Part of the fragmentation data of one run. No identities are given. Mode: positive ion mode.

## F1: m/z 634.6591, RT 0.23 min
490.651,302; 432.694,366; 430.699,389; 374.735,313; 372.739,340; 256.822,999; 254.824,847; 198.863,333; 196.866,485; 80.950,324

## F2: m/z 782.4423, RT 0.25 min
490.654,376; 432.695,539; 430.697,572; 374.736,368; 372.739,480; 314.780,382; 258.818,463; 256.821,999; 254.824,701; 198.863,332

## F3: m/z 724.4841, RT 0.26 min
432.696,208; 430.697,207; 374.735,229; 372.738,265; 258.819,445; 256.822,999; 254.824,618; 198.863,321; 196.865,304; 138.907,187

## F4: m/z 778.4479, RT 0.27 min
488.654,367; 432.693,345; 430.697,608; 428.700,357; 372.738,534; 370.743,348; 314.780,369; 256.822,876; 254.824,999; 196.866,353

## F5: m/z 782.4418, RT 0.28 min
432.695,541; 430.697,513; 374.735,355; 372.738,465; 314.780,362; 258.818,468; 256.821,999; 254.825,614; 198.863,302; 196.865,319

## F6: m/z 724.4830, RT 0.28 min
432.695,258; 374.736,319; 372.739,232; 314.780,254; 258.818,505; 256.822,999; 254.825,649; 198.862,327; 196.865,253; 80.949,184

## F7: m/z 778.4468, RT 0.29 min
488.655,339; 432.694,342; 430.697,630; 428.699,338; 372.738,455; 370.741,380; 312.782,334; 256.821,907; 254.824,999; 196.866,329

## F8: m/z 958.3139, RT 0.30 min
782.443,606; 550.609,675; 548.611,843; 488.655,610; 432.693,946; 430.697,815; 374.736,627; 372.737,757; 256.822,999; 254.823,599

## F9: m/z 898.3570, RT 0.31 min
606.568,412; 548.610,692; 546.612,483; 490.653,711; 432.696,945; 430.698,999; 428.699,419; 374.736,421; 256.822,931; 254.824,638

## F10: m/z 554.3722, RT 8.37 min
554.372,999; 551.370,50

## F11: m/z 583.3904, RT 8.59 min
583.393,999; 447.286,74

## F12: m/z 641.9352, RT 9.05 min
641.936,824; 641.435,999

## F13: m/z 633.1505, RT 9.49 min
633.152,999; 360.027,32; 357.073,121; 356.073,37; 355.074,34; 300.062,45; 287.008,40; 285.006,35; 225.053,30; 223.063,51

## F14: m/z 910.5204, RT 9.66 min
910.524,576; 908.529,72; 605.550,44; 307.984,48; 306.983,195; 305.981,999; 303.987,57; 184.075,37

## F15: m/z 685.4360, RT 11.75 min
685.436,999; 158.964,7

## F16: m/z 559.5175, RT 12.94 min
559.517,999; 226.954,38; 158.963,99; 90.979,35

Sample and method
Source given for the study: food metagenome
Instrument: maXis
Material: food
Method: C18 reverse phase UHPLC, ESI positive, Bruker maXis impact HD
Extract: ethanol-water (19:1)
Setting: solid material, frozen
Food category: food_source_NOS
Title: GFOP - Food - Beverage - Data set 1
Tags: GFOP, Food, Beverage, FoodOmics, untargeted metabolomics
